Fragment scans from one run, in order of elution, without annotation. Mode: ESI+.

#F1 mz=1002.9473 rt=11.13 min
**> 70 %** 1002.9459
**10–30 %** 88.1132
**≤ 10 %** 920.8232 999.7072 917.7711 943.7612 920.7742 944.8171 917.8370 100.1126 841.7526

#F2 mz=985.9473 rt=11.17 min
**> 70 %** 688.6324 686.6146 968.8679
**30–70 %** 602.5218 687.6278 685.6141 601.5190
**10–30 %** 600.5071 684.5995 599.5050 712.6335 604.5383
**≤ 10 %** 662.6143 950.8623

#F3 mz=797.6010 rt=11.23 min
**> 70 %** 737.5716
**30–70 %** 369.3527
**10–30 %** 369.2271 737.6218 309.2074
**≤ 10 %** 755.5683 646.4365 755.5894 184.0728

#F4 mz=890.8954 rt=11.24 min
**> 70 %** 591.5712
**10–30 %** 617.5869 603.5328 873.8295 589.5542 593.5846
**≤ 10 %** 563.5394 565.5535 605.5486 537.5252 631.5647 619.6033

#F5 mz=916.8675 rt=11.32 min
**> 70 %** 916.8603
**10–30 %** 565.5550 643.6020 619.6042 899.8471 593.5869
**≤ 10 %** 615.5687 617.5837 629.5502 621.6134 631.5591 659.6066 601.5369 645.6052

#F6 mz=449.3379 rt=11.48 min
**> 70 %** 449.3439
**30–70 %** 59.0627

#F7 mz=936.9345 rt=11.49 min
**> 70 %** 663.6240
**30–70 %** 635.5939 579.5348
**10–30 %** 551.4976 607.5623
**≤ 10 %** 677.6542 649.6186 691.6641 897.8254 537.4821 635.6279 897.8546 88.1117 239.2300

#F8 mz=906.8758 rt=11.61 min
**> 70 %** 906.8766 633.6166
**30–70 %** 607.5981
**10–30 %** 563.5438 889.8596 605.5909
**≤ 10 %** 605.5641 621.6133 577.5557 619.6025 661.6552 607.5434 635.6243 593.5843

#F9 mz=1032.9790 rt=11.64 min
**> 70 %** 1032.9700
**30–70 %** 999.8030 983.7952
**10–30 %** 950.8542 1015.8666 729.5060
**≤ 10 %** 88.1121 477.2346 997.8177 999.8403 983.7389 997.8533 983.7739 729.5416

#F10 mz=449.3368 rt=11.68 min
**> 70 %** 449.3395
**30–70 %** 59.0625
**≤ 10 %** 102.1275 414.2891 366.1718

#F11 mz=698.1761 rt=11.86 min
**> 70 %** 638.1596
**30–70 %** 698.1820
**10–30 %** 594.1693 521.1422
**≤ 10 %** 656.1731

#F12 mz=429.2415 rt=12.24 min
**> 70 %** 429.2394
**≤ 10 %** 368.9586 308.9596 88.1123 102.1290 383.3326 165.0883 309.0452 264.9572 264.9871 341.0125 369.1288 324.9267

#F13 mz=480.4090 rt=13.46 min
**> 70 %** 88.1128
**30–70 %** 89.1161
**≤ 10 %** 90.1199 414.2742 372.9694

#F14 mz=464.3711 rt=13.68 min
**> 70 %** 464.3751
**30–70 %** 74.0976 447.1197 343.0160
**10–30 %** 431.0884 88.1122
**≤ 10 %** 447.0961 326.9870 207.0321 102.1261 341.0192 147.0673 341.0068 223.0565

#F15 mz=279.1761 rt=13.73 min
**> 70 %** 98.9756
**30–70 %** 159.0319 158.9958 149.0224
**10–30 %** 219.0531 201.0453 219.0892
**≤ 10 %** 205.0842 54.9882 219.0171 158.0123

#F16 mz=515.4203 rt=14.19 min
**> 70 %** 515.4132
**10–30 %** 143.0145 329.2132 455.2226 414.2709 413.2618
**≤ 10 %** 88.1137 437.2119 55.0216 115.0208 102.1263 89.0047 161.0214 89.1147

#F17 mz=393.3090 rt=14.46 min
**> 70 %** 149.0227 150.0265
**30–70 %** 151.0284
**10–30 %** 168.0370 167.0339
**≤ 10 %** 281.1638 169.0373 376.2609 280.1639 272.9404 71.0876 57.0730 121.0280 113.1310

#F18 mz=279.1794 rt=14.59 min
**> 70 %** 98.9759
**30–70 %** 159.0322 158.9961 149.0225
**10–30 %** 219.0538 201.0459 219.0897
**≤ 10 %** 205.0861 54.9881 158.0117 219.0170

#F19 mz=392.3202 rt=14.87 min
**> 70 %** 149.0228
**30–70 %** 150.0260
**10–30 %** 167.0332
**≤ 10 %** 280.1627 168.0368 71.0871 279.1592 57.0721 121.0280 113.1326

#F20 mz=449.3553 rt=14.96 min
**> 70 %** 59.0629
**≤ 10 %** 350.3438 102.1292

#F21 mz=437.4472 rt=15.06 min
**> 70 %** 437.4438 88.1128
**30–70 %** 256.9658
**10–30 %** 149.0221 392.2914 377.1974 377.2426 420.3098 377.2137 420.3524
**≤ 10 %** 150.0302 377.1252 350.3356 102.1285

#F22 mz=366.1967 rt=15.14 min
**> 70 %** 279.0920
**30–70 %** 88.1131 366.1994
**10–30 %** 201.0458
**≤ 10 %** 263.0219 282.1804 223.1069 181.0598 296.9123

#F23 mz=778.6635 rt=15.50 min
**> 70 %** 743.6212 778.6589
**10–30 %** 473.3293 221.0467 725.6069 761.6357
**≤ 10 %** 461.2895 760.6539 491.3421 489.3260 237.0415 193.0159 731.5905 209.0085

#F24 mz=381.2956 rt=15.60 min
**> 70 %** 381.2970
**30–70 %** 260.9552
**≤ 10 %** 102.1280 200.9723 320.9467 88.1132 298.9557 320.9937 321.1384 103.1332 280.1013 260.9979 218.9468 216.9850

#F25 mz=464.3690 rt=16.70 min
**> 70 %** 464.3724
**30–70 %** 74.0977 447.1182 343.0185
**10–30 %** 431.0869 341.0174
**≤ 10 %** 88.1132 207.0299 149.0245 342.0228 447.3332 223.0643 429.0881 147.0640

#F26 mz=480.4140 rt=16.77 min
**> 70 %** 88.1130
**30–70 %** 89.1162
**≤ 10 %** 90.1203 463.3757

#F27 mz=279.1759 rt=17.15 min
**> 70 %** 98.9757
**30–70 %** 159.0319
**10–30 %** 149.0226 158.9951 219.0536 219.0893 201.0457
**≤ 10 %** 54.9880 205.0858 219.0168

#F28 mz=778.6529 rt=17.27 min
**> 70 %** 743.6205 778.6573
**10–30 %** 473.3281 221.0471 761.6317 725.6060
**≤ 10 %** 461.2969 193.0151 237.0421 701.5862 489.3224 491.3389 209.0134 731.5818

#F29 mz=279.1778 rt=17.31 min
**> 70 %** 98.9757
**30–70 %** 159.0323
**10–30 %** 149.0228 158.9954 219.0537 219.0898 201.0453
**≤ 10 %** 205.0856 54.9881 158.0119

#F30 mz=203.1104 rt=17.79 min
**> 70 %** 82.9992 143.0544
**30–70 %** 101.0084
**10–30 %** 203.1122 143.0193 101.9498 102.0907
**≤ 10 %** 161.9686 162.0063 161.0616 111.0064 161.0945 119.0150 101.9711

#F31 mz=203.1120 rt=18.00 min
**> 70 %** 82.9994 143.0549
**30–70 %** 101.0093
**10–30 %** 203.1083 143.0177 101.9512 111.0044
**≤ 10 %** 168.1137 102.0906 161.0952 161.0307 119.0179 161.9676 144.0642

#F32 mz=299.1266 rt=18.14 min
**> 70 %** 187.0013 130.9378
**30–70 %** 299.1234 243.0647
**10–30 %** 216.9480 96.9510 153.0150
**≤ 10 %** 239.0308 180.9819 196.9151 98.9753 216.9778 238.9398 140.9609

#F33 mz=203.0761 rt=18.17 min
**> 70 %** 82.9990
**30–70 %** 143.0564 101.0079
**10–30 %** 143.0193
**≤ 10 %** 102.1051 111.0043

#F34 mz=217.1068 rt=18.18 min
**> 70 %** 98.9742
**10–30 %** 114.9163 217.1042 156.9269 157.0144 176.0175 158.0160
**≤ 10 %** 174.9304 158.9455 199.0927 174.9406

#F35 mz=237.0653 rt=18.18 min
**> 70 %** 98.9751
**30–70 %** 159.0344 158.9955
**10–30 %** 54.9874 177.0414 71.9581 219.0484 177.0809 153.0604
**≤ 10 %** 219.0251 96.9961 79.0523 195.0833 157.0534

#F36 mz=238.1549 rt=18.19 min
**> 70 %** 238.1551
**30–70 %** 136.9232 84.0835
**10–30 %** 88.1135 221.1425 196.1399 196.1482 137.0889
**≤ 10 %** 196.1078 151.0780 127.0878 221.1543 154.0652

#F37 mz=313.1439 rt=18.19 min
**> 70 %** 149.0220 91.0552
**30–70 %** 313.1399
**10–30 %** 205.0841 239.0772
**≤ 10 %** 252.9733 252.9530

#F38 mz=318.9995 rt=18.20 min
**> 70 %** 214.9521
**30–70 %** 200.9773
**10–30 %** 258.9630 98.9755 154.9382 258.9846 257.0013 216.9520 258.9460 240.9841 256.9588 196.9374
**≤ 10 %** 216.9039 112.9249

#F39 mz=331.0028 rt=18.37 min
**> 70 %** 331.0021 98.9840
**30–70 %** 176.9892 252.9924
**10–30 %** 174.9927 149.0238 270.9113 91.0536 312.9435 150.0247 314.1516
**≤ 10 %** 210.9864 206.0833 80.9739

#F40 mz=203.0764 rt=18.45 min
**> 70 %** 82.9992 143.0541 101.0084
**10–30 %** 143.0199 101.9500 102.0906
**≤ 10 %** 203.0774 111.0011 161.9688 184.9440 125.0444 162.0074 161.0701 101.9720

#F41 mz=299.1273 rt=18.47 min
**> 70 %** 187.0008 130.9370
**30–70 %** 299.1249 243.0639
**10–30 %** 96.9510 216.9454
**≤ 10 %** 153.0111 238.9641 256.9622 240.9863 239.1297 112.9229 180.9784 57.0723

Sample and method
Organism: Homo sapiens
Study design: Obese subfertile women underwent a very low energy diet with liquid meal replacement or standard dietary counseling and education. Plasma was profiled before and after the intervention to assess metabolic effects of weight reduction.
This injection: material: plasma
Title: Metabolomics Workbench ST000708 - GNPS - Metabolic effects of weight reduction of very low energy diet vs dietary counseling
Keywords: Metabolomics Workbench, ST000708, MS analysis
